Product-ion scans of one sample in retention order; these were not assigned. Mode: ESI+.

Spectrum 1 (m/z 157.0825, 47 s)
Faint (up to 10%): 151.007,141.097,140.069,139.108,139.077,122.067,121.929,112.113,111.003,106.994,99.084,98.111,97.064. Moderate (10 to 50%): 99.041. Intense (over 50%): 157.080.

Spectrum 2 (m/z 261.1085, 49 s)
Faint (up to 10%): 259.191,244.119,242.139,233.022,225.119,214.138,192.180,190.132,164.914,163.025,161.094,160.052,147.115,147.075,98.057,83.060. Moderate (10 to 50%): 243.117. Intense (over 50%): 261.108.

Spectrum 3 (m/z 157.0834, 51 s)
Faint (up to 10%): 157.378. Moderate (10 to 50%): 157.049. Intense (over 50%): 157.083.

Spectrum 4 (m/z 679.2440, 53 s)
Faint (up to 10%): 367.140,366.066,365.210,357.227,339.214,339.088,338.080. Moderate (10 to 50%): 366.142,338.109,337.101. Intense (over 50%): 365.133.

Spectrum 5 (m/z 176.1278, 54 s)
Faint (up to 10%): 141.091. Moderate (10 to 50%): 159.114,159.085,158.111,116.099,98.101,97.067,95.085. Intense (over 50%): 176.126.

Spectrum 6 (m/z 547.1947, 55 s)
Faint (up to 10%): 415.030,339.236,338.156,336.957,324.844,311.254,250.045,234.072,217.116,215.060,207.038,173.051. Moderate (10 to 50%): 338.108,233.087. Intense (over 50%): 337.101.

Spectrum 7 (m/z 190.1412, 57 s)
Moderate (10 to 50%): 183.164,175.067,173.093,172.131,167.971,130.125,130.103,88.950. Intense (over 50%): 190.143.

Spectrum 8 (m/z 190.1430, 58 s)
Faint (up to 10%): 173.141. Moderate (10 to 50%): 173.084,172.133,130.115,130.089,119.000,112.104. Intense (over 50%): 190.145.

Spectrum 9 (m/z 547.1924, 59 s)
Faint (up to 10%): 415.268,412.998,398.065,368.016,357.213,355.182,339.086,336.913,336.826,312.192,307.150,307.047,303.084,296.854,234.090,157.077,133.968. Moderate (10 to 50%): 338.109,337.060,337.019,233.078. Intense (over 50%): 337.100.

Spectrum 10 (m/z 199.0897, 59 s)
Intense (over 50%): 163.077,123.029,121.040,105.036.

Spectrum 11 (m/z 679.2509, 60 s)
Faint (up to 10%): 677.294,546.008,419.108,367.082,366.040,364.992,355.345,339.106,339.048,338.094,336.947,316.951,299.119,269.010,243.098,223.055,207.054. Moderate (10 to 50%): 366.142,365.083,338.117. Intense (over 50%): 365.136,337.099.

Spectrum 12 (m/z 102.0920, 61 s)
Moderate (10 to 50%): 93.886,84.951,75.751. Intense (over 50%): 102.090.

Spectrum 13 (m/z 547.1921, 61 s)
Faint (up to 10%): 431.178,399.139,366.148,365.127,361.013,338.063,336.160,332.905,317.135,312.982,311.062,280.077,232.103,231.058,229.097,200.064,157.092,134.037. Moderate (10 to 50%): 338.107,337.038,233.079. Intense (over 50%): 337.105.

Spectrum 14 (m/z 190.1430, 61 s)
Faint (up to 10%): 155.104,121.062. Moderate (10 to 50%): 185.046,172.139,172.117,163.000. Intense (over 50%): 190.144,130.126.

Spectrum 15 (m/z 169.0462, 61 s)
Moderate (10 to 50%): 127.074. Intense (over 50%): 169.049.

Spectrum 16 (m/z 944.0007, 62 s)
Faint (up to 10%): 941.447,938.981,782.644,764.789,751.063,682.924,594.889,590.914,560.119,530.976,366.142,260.152,256.128. Moderate (10 to 50%): 676.684,269.098,247.921. Intense (over 50%): 943.989.

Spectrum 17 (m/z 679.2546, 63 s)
Faint (up to 10%): 510.130,506.105,493.077,367.139,366.088,365.007,339.111,338.089,240.151. Moderate (10 to 50%): 366.140,338.118,337.052. Intense (over 50%): 365.136,337.102.

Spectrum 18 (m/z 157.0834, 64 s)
Faint (up to 10%): 144.002,139.107,125.003,97.027,95.087. Moderate (10 to 50%): 97.066. Intense (over 50%): 157.084.

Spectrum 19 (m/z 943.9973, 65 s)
Faint (up to 10%): 899.788,730.219,615.390,516.998,439.083,333.020,299.035. Intense (over 50%): 944.008.

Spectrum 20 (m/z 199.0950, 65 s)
Moderate (10 to 50%): 184.962,171.103,165.057,163.079,149.066,139.074,137.034,128.953,125.056,105.037,95.988,93.076. Intense (over 50%): 199.093.

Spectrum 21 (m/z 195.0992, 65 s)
Moderate (10 to 50%): 152.876,137.054,110.976,89.064. Intense (over 50%): 195.098.

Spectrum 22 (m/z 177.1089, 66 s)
Moderate (10 to 50%): 159.085,158.116,117.047,112.106,97.065,97.047,97.016. Intense (over 50%): 141.088.

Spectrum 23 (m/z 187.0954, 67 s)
Faint (up to 10%): 110.071,105.942. Moderate (10 to 50%): 181.977,181.954,173.006,169.070,141.094,139.059. Intense (over 50%): 187.094.

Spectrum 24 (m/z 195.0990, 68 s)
Faint (up to 10%): 191.224,108.080. Moderate (10 to 50%): 97.100. Intense (over 50%): 195.098.

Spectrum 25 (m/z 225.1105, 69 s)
Moderate (10 to 50%): 215.962,213.981,182.113,165.077,155.036. Intense (over 50%): 215.011,207.078,178.992,149.102.

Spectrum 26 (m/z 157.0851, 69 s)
Intense (over 50%): 140.018,138.063,110.089.

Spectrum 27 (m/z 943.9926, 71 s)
Faint (up to 10%): 900.932,801.046,589.100,393.793,366.958,231.117. Moderate (10 to 50%): 492.882. Intense (over 50%): 943.999.

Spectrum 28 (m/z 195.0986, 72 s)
Moderate (10 to 50%): 166.082. Intense (over 50%): 195.096.

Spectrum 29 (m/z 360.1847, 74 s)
Faint (up to 10%): 339.221,336.175,280.973,261.119,259.136,237.080,212.043,169.008,105.008. Moderate (10 to 50%): 343.095,237.026,176.141,164.079,105.034. Intense (over 50%): 163.076.

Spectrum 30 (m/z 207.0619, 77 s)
Faint (up to 10%): 165.139. Moderate (10 to 50%): 165.059,104.034. Intense (over 50%): 207.060.

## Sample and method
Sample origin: Homo sapiens
MS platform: maXis
Preparation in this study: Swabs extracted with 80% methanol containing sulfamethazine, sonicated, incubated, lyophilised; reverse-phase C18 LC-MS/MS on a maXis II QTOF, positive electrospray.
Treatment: decomposition of donor body outdoors
Clinical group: deceased
Extract: 80% methanol
Material: skin swab
Method: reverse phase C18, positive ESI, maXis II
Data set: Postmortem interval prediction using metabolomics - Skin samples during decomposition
